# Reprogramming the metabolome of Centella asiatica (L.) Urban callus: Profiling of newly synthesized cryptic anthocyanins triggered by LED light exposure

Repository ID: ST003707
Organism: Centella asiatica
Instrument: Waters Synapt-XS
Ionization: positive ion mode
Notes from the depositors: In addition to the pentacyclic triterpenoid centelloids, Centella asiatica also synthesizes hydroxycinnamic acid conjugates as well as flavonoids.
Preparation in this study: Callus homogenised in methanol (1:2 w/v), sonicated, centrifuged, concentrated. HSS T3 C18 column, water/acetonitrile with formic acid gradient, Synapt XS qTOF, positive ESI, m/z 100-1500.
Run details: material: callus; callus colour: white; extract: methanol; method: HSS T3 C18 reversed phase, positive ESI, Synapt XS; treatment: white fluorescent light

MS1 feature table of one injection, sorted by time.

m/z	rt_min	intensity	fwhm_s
661.217	8.98	2.9e2	2
171.165	8.98	2.5e2	13
505.163	8.99	2.8e2	10
843.278	8.99	2.3e2	2
481.183	8.99	2.1e2	2
193.103	9.00	4.8e2	2
476.221	9.00	3.6e2	2
567.330	9.00	3.2e2	3
531.195	9.00	2.4e2	2
639.355	9.00	2.4e2	2
440.157	9.00	2.3e2	3
481.170	9.00	2.2e2	4
579.193	9.00	2.1e2	2
909.315	9.00	7.6e2	2
200.007	9.00	2.9e2	16
575.228	9.00	2.8e2	3
476.215	9.00	2.6e2	3
411.178	9.00	2.4e2	2
593.210	9.01	2.8e2	5
177.073	9.01	2.1e2	2
754.311	9.01	6.6e2	3
679.257	9.01	3.3e2	2
553.211	9.01	2.4e2	3
553.200	9.01	2.7e2	2
276.153	9.01	2.4e2	2
313.184	9.02	4.7e2	3
423.129	9.02	3.7e2	4
593.200	9.02	3.5e2	6
433.186	9.02	3.4e2	3
447.150	9.03	2.8e2	3
910.307	9.03	5.5e2	4
603.187	9.03	3.3e2	3
280.126	9.03	2.9e2	8
649.260	9.03	2.2e2	2
738.238	9.04	4.8e2	3
561.171	9.04	2.2e2	4
536.160	9.04	2.9e2	2
512.237	9.04	2.3e2	2
911.274	9.04	2.3e2	2
750.230	9.05	2.4e2	2
